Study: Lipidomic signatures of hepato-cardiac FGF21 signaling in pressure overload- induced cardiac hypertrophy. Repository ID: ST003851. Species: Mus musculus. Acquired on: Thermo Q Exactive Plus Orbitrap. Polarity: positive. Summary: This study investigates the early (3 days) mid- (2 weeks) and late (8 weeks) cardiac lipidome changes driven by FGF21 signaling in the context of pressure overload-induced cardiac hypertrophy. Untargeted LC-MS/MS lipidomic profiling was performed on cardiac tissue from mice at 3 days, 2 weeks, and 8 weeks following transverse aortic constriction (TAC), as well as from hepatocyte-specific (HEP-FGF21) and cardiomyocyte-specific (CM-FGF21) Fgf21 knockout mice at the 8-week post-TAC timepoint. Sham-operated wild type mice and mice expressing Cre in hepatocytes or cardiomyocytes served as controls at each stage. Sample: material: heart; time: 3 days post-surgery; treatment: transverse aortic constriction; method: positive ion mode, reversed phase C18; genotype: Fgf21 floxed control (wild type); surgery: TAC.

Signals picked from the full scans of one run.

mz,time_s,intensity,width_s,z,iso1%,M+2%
850.6319,642,1.1e6,18,1,52,15
677.5316,642,1.5e5,13,-,-,-
660.5579,643,1.6e5,8,1,46,-
225.2089,643,1.6e5,41,-,-,-
239.2245,643,7.9e4,41,-,-,-
707.4914,643,6.6e4,79,-,-,-
195.1226,645,1.4e5,7,-,-,-
162.0759,646,2.2e5,241,-,-,-
473.2643,646,1.2e5,74,-,-,-
800.5573,647,4.9e5,12,1,51,-
754.5755,647,3.3e5,11,1,49,-
804.5524,647,6.9e4,15,-,-,-
187.0612,648,6.3e4,168,-,-,-
578.5508,649,1.4e5,10,1,38,-
822.5390,649,9.1e4,11,1,58,-
560.5402,649,7.6e4,7,-,-,-
689.5119,652,6.8e5,12,1,47,11
712.5876,652,4.5e5,12,1,49,14
705.4858,652,2.5e5,13,1,43,-
726.6033,653,3.5e5,12,1,53,12
195.1224,653,1.3e5,6,-,-,-
768.6508,653,1.2e5,12,1,60,-
838.5330,654,2.3e5,15,-,-,-
711.5673,654,2.0e5,12,1,44,-
339.2888,654,1.0e5,16,-,-,-
804.5909,654,9.4e4,15,1,47,-
862.6145,654,9.3e4,14,1,50,-
850.4891,654,7.1e4,10,-,-,-
770.6059,655,1.1e6,18,1,48,-
881.6739,655,2.3e5,11,1,64,19
832.5262,655,1.2e5,12,1,50,-
747.6377,655,8.9e4,11,1,55,-
796.6216,655,1.1e6,18,1,51,14
851.4874,655,9.8e4,13,1,58,-
852.6200,655,6.8e4,10,-,-,-
408.2950,655,6.5e4,110,-,-,-
895.6899,656,1.5e5,11,-,-,-
784.5859,656,1.2e5,23,-,-,-
839.5365,656,1.2e5,16,-,-,-
725.5287,656,1.0e5,15,-,-,-
654.5553,656,7.8e4,18,-,-,-
332.2068,657,1.1e5,236,-,-,-
723.8442,657,7.1e4,21,-,-,-
732.5543,658,1.9e5,21,1,46,-
460.2685,658,1.2e5,79,-,-,-
724.5250,659,2.7e5,15,-,-,-
814.5346,659,7.5e4,39,-,-,-
723.5105,660,1.1e5,23,-,-,-
857.6748,660,7.5e4,10,-,-,-
738.5860,660,2.5e5,10,1,55,-
803.6255,660,1.7e5,18,-,-,-
352.2323,660,8.1e4,93,-,-,-
820.5851,662,3.4e5,22,1,52,-
748.5651,662,1.8e5,12,1,51,-
858.6691,662,1.5e5,24,1,52,-
195.1225,662,1.4e5,7,-,-,-
450.3057,662,6.6e4,86,-,-,-
822.6368,663,7.2e5,21,1,53,-
822.5989,663,3.6e5,15,1,47,-
542.8838,664,6.4e4,16,-,-,-
460.2899,665,6.3e4,85,-,-,-
652.5512,665,7.6e5,10,1,42,-
809.4771,665,6.5e4,9,-,-,-
774.5408,666,1.3e6,11,1,44,-
839.6628,666,1.4e5,9,1,59,-
853.6787,666,1.1e5,11,1,57,-
306.1906,666,7.8e4,165,-,-,-
796.5238,667,2.1e5,10,1,44,-
611.5397,667,6.4e4,8,-,-,-
790.5148,667,6.2e4,9,-,-,-
827.6361,669,6.3e4,31,-,-,-
723.1758,670,7.5e4,22,-,-,-
860.6138,671,2.7e5,15,1,54,-
766.6113,671,1.0e5,38,1,46,-
184.0731,672,6.6e5,6,-,-,-
896.6844,673,2.2e5,13,1,48,-
822.5381,673,8.2e4,20,-,-,-
888.6466,674,6.3e5,13,1,51,14
802.5606,674,8.0e4,18,-,-,-
835.5876,674,7.2e4,7,-,-,-
684.2029,675,6.1e5,10,1,53,37
800.5561,675,6.1e5,21,-,-,-
863.6167,675,6.0e5,12,1,31,-
920.6841,675,3.6e5,13,-,-,-
804.5508,675,2.2e5,15,1,58,-
865.6781,675,1.1e5,13,-,-,-
788.0953,675,7.0e4,10,-,-,-
922.6904,675,6.3e4,11,-,-,-
885.6162,676,1.9e5,19,1,30,-
817.6910,676,1.6e5,13,1,56,-
807.6345,677,1.4e5,19,1,58,-
184.0731,677,8.6e5,12,1,5,-
171.1853,677,5.3e5,279,1,15,-
797.5927,677,3.7e5,17,1,44,-
921.6877,677,2.0e5,13,-,-,-
486.4066,677,1.1e5,9,-,-,-
866.6832,677,6.1e4,10,-,-,-
576.5712,678,1.2e5,16,1,39,-
879.6935,678,6.7e4,10,-,-,-
804.6258,679,2.4e5,23,1,60,-
793.6294,679,9.9e4,21,-,-,-
884.6131,680,3.3e5,19,-,-,-
801.5593,680,2.7e5,22,-,-,-
790.5740,681,3.9e5,18,1,46,-
804.5903,681,1.1e5,15,-,-,-
866.5973,681,8.3e4,20,-,-,-
761.6302,681,4.2e5,8,-,-,-
704.5595,681,2.1e5,21,1,44,-
809.5884,681,1.6e5,17,-,-,-
195.1225,682,1.6e5,24,-,-,-
725.6126,683,6.3e4,12,-,-,-
794.6033,686,1.5e5,29,1,49,-
724.6091,686,1.3e5,15,-,-,-
806.6358,687,8.0e4,26,-,-,-
820.6533,688,5.5e5,20,1,49,12
852.5699,689,7.0e4,13,-,-,-
634.5407,690,2.2e5,10,1,42,-
195.1225,690,1.5e5,5,-,-,-
869.5598,690,1.3e5,13,1,47,-
639.4958,690,8.1e4,8,-,-,-
798.6365,690,7.9e4,34,-,-,-
820.5850,691,3.7e5,14,1,54,-
677.4652,694,6.9e4,16,-,-,-
865.6509,696,2.9e5,17,1,33,-
786.5846,696,1.5e5,5,1,67,-
768.5774,697,1.6e5,10,1,57,-
838.6540,697,1.0e5,8,1,61,-
772.5230,697,9.0e4,15,-,-,-
796.6063,698,6.4e4,7,-,-,-
677.7160,698,6.2e4,13,-,-,-
195.1224,699,1.5e5,10,-,-,-
665.5113,699,1.2e5,11,1,46,-
750.5413,700,6.6e5,13,1,42,-
688.5878,700,7.6e4,12,-,-,-
849.6208,700,7.2e4,21,-,-,-
876.6473,700,6.2e4,10,-,-,-
833.6498,701,6.8e5,15,1,50,12
660.5560,701,6.1e5,13,1,51,10
815.6609,701,1.0e5,11,1,57,-
269.2106,701,6.9e4,233,-,-,-
1456.1074,701,6.7e4,8,1,81,-
914.6620,702,6.2e4,15,-,-,-
754.5750,703,9.9e5,14,1,46,-
165.1466,703,6.7e4,193,-,-,-
758.5698,704,8.7e5,16,-,-,-
850.6308,704,5.2e5,16,1,51,18
152.0704,704,1.3e5,360,-,-,-
743.6135,705,1.1e5,22,-,-,-
849.6778,705,7.0e4,19,-,-,-
858.0954,705,1.5e5,15,2,114,-
195.1223,705,1.4e5,3,-,-,-
1203.4214,705,6.2e4,10,-,-,-
759.5736,706,4.2e5,15,-,-,-
572.3996,706,1.5e5,14,3,110,-
723.1743,706,6.3e4,14,3,119,-
826.5712,707,4.3e5,27,-,-,-
826.6305,707,2.6e5,17,1,55,17
786.6419,708,5.3e5,15,1,55,-
832.6526,708,2.5e5,23,-,-,-
742.6109,708,2.4e5,23,-,-,-
856.6402,708,6.7e4,14,-,-,-
610.5402,708,6.1e4,15,-,-,-
807.6326,709,9.9e5,17,1,48,13
802.5705,709,1.0e5,14,-,-,-
1240.3588,709,6.7e4,11,-,-,-
780.5920,709,1.1e6,14,1,46,11
811.0974,709,1.4e5,21,-,-,-
550.6279,710,3.1e5,16,1,51,-
195.1224,710,1.8e5,5,-,-,-
921.7251,710,1.3e5,25,1,61,-
809.1150,710,8.6e4,11,2,70,-
827.5749,711,2.0e5,28,1,26,-
823.6073,711,8.7e4,16,-,-,-
790.5735,711,8.8e5,14,1,63,-
734.6057,711,1.3e5,23,1,50,-
879.5879,711,7.9e4,28,-,-,-
812.5548,712,1.0e5,14,-,-,-
891.5385,713,1.1e5,31,1,62,-
813.6035,713,7.0e4,24,-,-,-
878.5851,715,1.4e5,35,-,-,-
868.5568,715,7.7e4,40,-,-,-
564.1332,715,7.5e4,15,-,-,-
895.5755,716,2.3e5,38,1,44,-
818.5653,716,1.9e5,13,1,55,-
667.6708,716,1.2e5,10,1,38,-
653.6557,716,1.1e5,11,1,48,-
566.5505,717,1.1e6,10,1,40,7
548.5399,717,6.5e5,10,1,39,7
686.5718,717,4.9e5,13,1,47,11
588.5323,717,2.1e5,10,1,35,-
610.5880,717,1.2e5,10,1,40,-
714.6033,717,6.4e4,9,-,-,-
624.6036,718,1.7e5,9,1,40,-
770.5705,719,1.7e5,13,1,50,-
751.8429,719,1.5e5,13,3,146,-
564.6349,719,7.3e4,16,-,-,-
691.5272,720,1.3e5,11,1,49,-
564.3840,720,1.2e5,15,2,41,-
846.6002,720,1.2e5,11,1,55,-
195.1225,721,1.4e5,7,-,-,-
